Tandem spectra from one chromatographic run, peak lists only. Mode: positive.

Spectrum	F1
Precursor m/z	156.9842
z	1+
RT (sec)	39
      Mass norm. int.
   74.9313        999
   56.9654        397
   79.0216        350
   97.9915        164
   80.9482        148
  115.9577        146
  133.9683        143
  116.0059        134
  107.0002         87
   98.9192         84
   96.9221         74
  111.0749         46
  151.9790         41
  116.0708         36
  111.0560         25
   70.0656         21

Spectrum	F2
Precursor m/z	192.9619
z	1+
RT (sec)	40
      Mass norm. int.
  135.0031        999
  128.9862        459
  146.9968        440
  110.9756        254
   80.9482        206
  165.0073         74
   56.9654         49
  152.0321         45
  129.0204         40
   82.9452         36
   84.9600         29
  170.0128         28
  100.9912         24

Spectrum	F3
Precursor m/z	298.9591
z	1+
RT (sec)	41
      Mass norm. int.
   80.9482        999
  135.0031        533
  101.0033        185
   82.9452        111
  241.0300        106
  298.9579         90
  239.0153         83
  263.0149         78
  243.9666         66
  267.0402         65
  144.9873         64
  226.9373         60
  239.0435         56
  280.9920         55
  252.9059         42
  104.9924         34
  148.0351         34
  212.9570         32
  197.9751         29
  220.9332         28
  181.0081         28
  204.0188         27
  223.0190         26
  221.0340         25
  234.8820         24
  187.0578         22
  180.9042         22
  241.0054         22
  270.9171         21
   98.9755         20
  210.9600         20
  156.9879         20
   62.9823         20

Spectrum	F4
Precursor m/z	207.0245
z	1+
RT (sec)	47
      Mass norm. int.
  135.0031        999
   80.9482        228
  207.0244        169
  165.0073         54
  120.0811         39
   84.9600         38
  146.9967         27
  174.9918         23
  193.0021         23
  100.9913         22

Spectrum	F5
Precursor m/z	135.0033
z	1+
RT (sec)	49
      Mass norm. int.
   84.9600        999
  135.0031        686
  102.9704        138
  107.0856         82
   62.9822         59
   56.9654         47
  120.9812         29

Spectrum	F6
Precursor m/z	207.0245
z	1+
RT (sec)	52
      Mass norm. int.
  135.0032        999
  207.0245        160
  120.0811        120
  166.0868         34
  165.0075         23

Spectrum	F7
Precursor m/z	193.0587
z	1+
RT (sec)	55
      Mass norm. int.
  152.0322        999
  129.0184        172
  146.9965        159
  128.9863        136
  174.9920        119
  139.0029         88
   84.9600         75
  110.9757         72
  165.0074         70
  157.0133         45
   56.9654         38
  111.0079         31
  100.9910         30
  132.9876         29
   70.0656         22

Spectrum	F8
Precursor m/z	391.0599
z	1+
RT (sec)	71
      Mass norm. int.
  207.0244        999
  135.0031        548
  149.0235        192
  319.0387        130
  174.9966         50
  247.0171         38
  391.0596         27
   71.0861         24

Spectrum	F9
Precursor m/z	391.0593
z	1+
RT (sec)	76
      Mass norm. int.
  207.0243        999
  135.0030        571
  149.0235        135
  319.0382         95
  174.9960         91
  247.0173         40
  391.0602         25
   71.0860         23

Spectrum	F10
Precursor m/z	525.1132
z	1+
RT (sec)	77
      Mass norm. int.
  237.0286        999
  291.0393        723
  219.0181        440
  191.0229        395
  363.0600        254
  309.0499        229
  173.0118        198
  263.0440        179
  255.0394         99
  217.0386         93
  165.0075         75
  209.0339         63
  146.9964         57
  245.0336         54
  100.9911         44
  273.0287         38
  201.0067         33
  138.0550         27
  219.0395         23

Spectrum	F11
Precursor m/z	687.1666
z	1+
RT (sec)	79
      Mass norm. int.
  237.0289        999
  363.0606        819
  291.0389        771
  219.0180        617
  191.0233        350
  309.0507        294
  263.0447        201
  173.0125        173
  217.0394        107
  255.0400         96
  245.9069         54

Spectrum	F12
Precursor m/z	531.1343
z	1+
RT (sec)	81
      Mass norm. int.
  207.0245        999
  135.0030        268
  205.0289        107
  242.9985        104
  241.0185         76
  225.0365         57
  170.9778         43
  215.0050         34
  304.2667         33
  243.0332         30
  119.9805         27
  104.9095         23

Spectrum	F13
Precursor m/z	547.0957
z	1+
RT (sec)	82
      Mass norm. int.
  259.0108        999
  313.0214        754
  241.0004        553
  385.0420        399
  331.0330        225
  277.0210         66
  278.2892         51
  332.2414         45
  413.8927         41
  319.9307         41
  103.9498         35
   59.0027         31

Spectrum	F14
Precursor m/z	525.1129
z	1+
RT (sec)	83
      Mass norm. int.
  237.0285        999
  291.0392        811
  219.0180        500
  191.0229        402
  309.0497        278
  363.0605        271
  173.0123        184
  263.0443        180
  217.0388         79
  255.0389         77
  165.0072         71
  209.0335         68
  273.0287         66
  245.0338         55
  146.9967         52
  201.0071         42
  100.9913         32
  128.9865         30
  281.0549         27
  145.0173         21

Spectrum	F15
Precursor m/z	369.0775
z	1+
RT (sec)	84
      Mass norm. int.
  207.0244        999
  135.0030        612
  205.0291        149
  225.0354        134
  179.0297         65

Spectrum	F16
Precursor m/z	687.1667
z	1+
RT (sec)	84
      Mass norm. int.
  363.0604        999
  237.0284        922
  291.0388        878
  219.0179        373
  309.0495        368
  191.0229        309
  263.0440        230
  173.0126        153
  217.0386         97
  255.0396         84
  245.0333         63
  165.0079         44
  146.8982         38
   84.0141         33
   66.9412         28

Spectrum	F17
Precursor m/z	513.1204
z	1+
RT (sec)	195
      Mass norm. int.
  207.0244        999
  279.0456        987
  135.0031        343
  279.0766         43
  205.0303         42
  179.0301         39

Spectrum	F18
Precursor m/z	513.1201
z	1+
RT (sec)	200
      Mass norm. int.
  279.0457        999
  207.0243        978
  135.0028        354
  205.0295         66
  179.0296         41
  175.2244         25
   82.9585         22

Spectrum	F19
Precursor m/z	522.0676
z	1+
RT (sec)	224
      Mass norm. int.
  233.9826        999
  278.0087        267
  205.9875        166
  306.0025        133
  378.0262        115
  251.9935        111
  177.9932         91
  217.9884         68
  262.0145         34
  236.0000         29
  189.9931         29
  171.9827         26

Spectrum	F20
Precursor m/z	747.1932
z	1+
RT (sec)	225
      Mass norm. int.
  279.0455        999
  207.0244        544
  135.0034        106

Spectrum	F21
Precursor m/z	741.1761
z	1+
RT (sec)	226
      Mass norm. int.
  291.0392        999
  363.0609        594
  345.0497        463
  263.0440        347
  435.0829        326
  191.0230        277
  309.0503        267
  237.0288        230
  217.0383        213
  507.1021        186
  173.0132        181
  245.0329        140
  273.0280        101
  219.0184         93
  165.0073         76
  317.0517         73
  160.0645         71
  379.7747         64
  123.9236         64
  105.8522         62
  500.5170         62
  155.9733         61
   96.0162         56
   84.0396         54
   80.9579         54
   58.9447         51

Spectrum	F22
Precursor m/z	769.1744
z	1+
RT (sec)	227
      Mass norm. int.
  279.0457        999
  207.0244        910
  135.0030        260
  463.0782        109
  514.9481         61
  301.0733         58
   94.8979         46

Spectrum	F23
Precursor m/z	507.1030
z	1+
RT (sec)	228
      Mass norm. int.
  291.0392        999
  191.0229        619
  363.0605        590
  237.0287        506
  345.0500        391
  263.0445        375
  435.0819        356
  173.0125        299
  219.0181        274
  309.0497        260
  217.0387        257
  245.0337        223
  273.0283        159
  209.0336        124
  165.0072        116
  100.9910         94
  291.0068         61
  146.9965         50
  255.0396         49
  235.0498         40
  145.0175         35
  246.0226         33
  408.9134         30
   95.1090         27
  338.7242         27
  178.0959         26
  187.9683         26
   85.0899         26
   55.9128         23
   50.9891         22

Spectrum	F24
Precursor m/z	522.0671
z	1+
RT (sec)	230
      Mass norm. int.
  233.9825        999
  278.0089        303
  205.9872        203
  306.0023        180
  251.9932        150
  378.0248        138
  177.9924        106
  235.9984         91
  133.9663         42
  485.3672         37
  151.0349         36
   67.0745         34
   73.9602         29

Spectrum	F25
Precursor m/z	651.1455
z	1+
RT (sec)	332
      Mass norm. int.
  291.0395        999
  345.0508        547
  191.0228        310
  263.0440        277
  363.0601        256
  173.0126        202
  273.0284        193
  245.0341        161
  309.0497        134
  237.0288        134
  217.0397        113
  209.0328        103
  219.0183         83
  317.0561         64
  267.2911         53
  176.1163         48
  108.9225         43
   70.0657         42

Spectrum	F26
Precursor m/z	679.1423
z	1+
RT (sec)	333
      Mass norm. int.
  279.0457        999
  207.0243        848
  351.0670        489
  135.0030        135
  624.0413         65
  127.9410         63
  274.0992         57
  222.0544         54
   96.0893         53
   50.9931         41

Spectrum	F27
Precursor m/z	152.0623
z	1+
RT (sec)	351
      Mass norm. int.
  152.0623        999
   88.0045        104
   88.0233         38
   97.0097         36
  115.9641         26
   79.0181         17
  111.0204         16
  133.9748         14
  100.0141         12
  138.9799         12
   78.9991          8

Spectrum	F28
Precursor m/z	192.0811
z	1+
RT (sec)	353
      Mass norm. int.
  192.0810        999
  169.0651        788
  128.0195        545
  179.0604        111
  110.0092         87
  146.0605         83
  100.0245         74
  151.0543         68
  168.9782         61
  129.8937         40
  127.9222         38
   65.9202         36
   68.9230         36
   54.9507         32
   54.9457         29

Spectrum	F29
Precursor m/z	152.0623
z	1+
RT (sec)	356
      Mass norm. int.
  152.0623        999
   88.0045        361
   88.0233        146
   97.0097        134
  115.9643        111
   79.0182         88
  111.0203         60
  133.9750         58
  138.9809         42
   78.9994         31
  100.0139         25
   70.0132         17
  116.9720         12
   60.0450         11
   98.9619         10
   76.9079          7

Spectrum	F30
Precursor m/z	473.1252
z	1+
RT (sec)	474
      Mass norm. int.
  473.1254        999
  401.1056        679
  329.0844        526
  145.0863         90
  257.0640         80
  401.1516         68
  280.1245         49
  186.7807         42

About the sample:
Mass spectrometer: Q Exactive
Method: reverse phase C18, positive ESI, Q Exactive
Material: Pickles
Extract: methanol-water 1:1
Dataset: Burger ingredients common human diet
Tags: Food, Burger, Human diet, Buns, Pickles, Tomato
